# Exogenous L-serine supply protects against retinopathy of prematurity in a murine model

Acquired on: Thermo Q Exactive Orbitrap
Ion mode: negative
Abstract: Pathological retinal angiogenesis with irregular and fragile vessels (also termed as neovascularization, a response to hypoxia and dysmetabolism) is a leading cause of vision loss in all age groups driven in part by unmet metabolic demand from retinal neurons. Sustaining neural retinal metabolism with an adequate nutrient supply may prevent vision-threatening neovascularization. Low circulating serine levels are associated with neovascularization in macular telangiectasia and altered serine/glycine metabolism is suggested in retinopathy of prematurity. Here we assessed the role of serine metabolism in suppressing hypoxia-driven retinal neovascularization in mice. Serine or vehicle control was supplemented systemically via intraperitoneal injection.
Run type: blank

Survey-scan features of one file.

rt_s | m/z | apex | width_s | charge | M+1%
1002 | 313.003 | 9.1e3 | 19 | - | -
1002 | 79.956 | 8.6e3 | 27 | - | -
1002 | 248.079 | 7.6e3 | 19 | - | -
1002 | 574.953 | 7.1e3 | 5 | - | -
1004 | 290.841 | 2.5e4 | 23 | - | -
1004 | 378.842 | 2.1e4 | 29 | - | -
1004 | 236.901 | 2.0e4 | 20 | - | -
1004 | 279.850 | 1.8e4 | 20 | - | -
1004 | 193.023 | 1.6e4 | 33 | - | -
1004 | 582.691 | 1.2e4 | 15 | - | -
1004 | 118.997 | 1.1e4 | 22 | - | -
1004 | 213.011 | 1.0e4 | 18 | - | -
1004 | 402.813 | 9.8e3 | 23 | - | -
1004 | 416.798 | 9.3e3 | 32 | - | -
1004 | 604.673 | 9.0e3 | 26 | - | -
1004 | 78.385 | 8.0e3 | 38 | - | -
1004 | 100.681 | 7.7e3 | 34 | - | -
1004 | 338.821 | 7.0e3 | 30 | - | -
1004 | 196.909 | 6.0e3 | 38 | - | -
1005 | 177.902 | 1.6e4 | 30 | - | -
1005 | 176.935 | 1.2e4 | 18 | - | -
1005 | 156.935 | 1.1e4 | 14 | - | -
1005 | 500.150 | 9.7e3 | 22 | - | -
1005 | 400.824 | 9.4e3 | 33 | - | -
1005 | 514.166 | 8.6e3 | 34 | - | -
1005 | 194.945 | 7.7e3 | 15 | - | -
1005 | 190.971 | 7.4e3 | 18 | - | -
1005 | 426.888 | 6.5e3 | 12 | - | -
1006 | 254.912 | 3.0e4 | 14 | - | -
1006 | 98.955 | 2.4e4 | 20 | - | -
1006 | 175.945 | 2.2e4 | 18 | - | -
1006 | 258.920 | 1.1e4 | 73 | - | -
1006 | 171.066 | 1.0e4 | 32 | - | -
1006 | 472.793 | 1.0e4 | 30 | - | -
1006 | 337.183 | 9.8e3 | 19 | - | -
1006 | 356.897 | 9.0e3 | 15 | - | -
1006 | 78.384 | 8.9e3 | 23 | - | -
1006 | 450.811 | 8.7e3 | 23 | - | -
1006 | 296.868 | 7.8e3 | 12 | - | -
1006 | 265.872 | 7.6e3 | 8 | - | -
1006 | 620.646 | 7.3e3 | 16 | - | -
1006 | 322.847 | 7.1e3 | 36 | - | -
1006 | 135.030 | 6.8e3 | 22 | - | -
1008 | 314.879 | 1.7e4 | 15 | - | -
1008 | 176.942 | 1.7e4 | 14 | - | -
1008 | 348.911 | 1.5e4 | 14 | - | -
1008 | 313.174 | 1.1e4 | 25 | - | -
1008 | 84.950 | 9.1e3 | 81 | - | -
1008 | 314.802 | 8.5e3 | 29 | - | -
1008 | 163.023 | 8.3e3 | 12 | - | -
1008 | 369.837 | 8.0e3 | 7 | - | -
1008 | 260.909 | 7.7e3 | 19 | - | -
1008 | 254.880 | 5.9e3 | 11 | - | -
1009 | 270.924 | 1.7e4 | 23 | - | -
1009 | 254.920 | 1.4e4 | 18 | - | -
1009 | 236.909 | 1.3e4 | 30 | - | -
1009 | 394.816 | 1.2e4 | 23 | - | -
1009 | 246.949 | 1.1e4 | 16 | - | -
1009 | 408.878 | 9.4e3 | 14 | - | -
1009 | 198.982 | 9.1e3 | 15 | - | -
1009 | 176.950 | 8.4e3 | 14 | - | -
1009 | 221.926 | 7.4e3 | 19 | - | -
1009 | 285.019 | 6.4e3 | 14 | - | -
1009 | 191.067 | 6.3e3 | 19 | - | -
1009 | 283.136 | 6.0e3 | 11 | - | -
1009 | 193.034 | 5.8e3 | 49 | - | -
1009 | 163.111 | 5.7e3 | 121 | - | -
1010 | 499.148 | 3.6e4 | 42 | - | -
1010 | 313.163 | 3.0e4 | 30 | - | -
1010 | 235.912 | 2.7e4 | 16 | 1 | 23
1010 | 88.987 | 2.1e4 | 30 | - | -
1010 | 253.922 | 2.0e4 | 20 | 1 | 28
1010 | 456.819 | 1.7e4 | 32 | - | -
1010 | 313.889 | 1.4e4 | 18 | - | -
1010 | 338.886 | 1.4e4 | 14 | - | -
1010 | 274.890 | 8.6e3 | 30 | - | -
1010 | 293.178 | 7.2e3 | 33 | - | -
1010 | 270.934 | 7.1e3 | 19 | - | -
1010 | 406.901 | 6.8e3 | 11 | - | -
1010 | 588.699 | 6.6e3 | 26 | - | -
1012 | 273.890 | 3.3e4 | 32 | - | -
1012 | 513.164 | 2.9e4 | 45 | - | -
1012 | 294.879 | 1.6e4 | 18 | - | -
1012 | 471.117 | 1.6e4 | 41 | - | -
1012 | 258.949 | 1.2e4 | 19 | - | -
1012 | 335.901 | 1.1e4 | 19 | - | -
1012 | 416.863 | 7.6e3 | 12 | - | -
1012 | 348.901 | 7.5e3 | 20 | - | -
1012 | 314.887 | 7.4e3 | 18 | - | -
1013 | 396.864 | 1.1e4 | 29 | - | -
1013 | 177.039 | 6.9e3 | 26 | - | -
1013 | 348.933 | 6.8e3 | 23 | - | -
1015 | 390.867 | 6.7e3 | 21 | - | -
1015 | 414.874 | 6.6e3 | 29 | - | -
1016 | 147.028 | 1.3e4 | 21 | - | -
1016 | 341.205 | 7.0e3 | 32 | - | -
1019 | 267.071 | 1.3e4 | 27 | - | -
1019 | 205.070 | 7.7e3 | 27 | - | -
1020 | 890.282 | 6.8e3 | 15 | 2 | 67
1020 | 216.920 | 6.4e3 | 17 | - | -
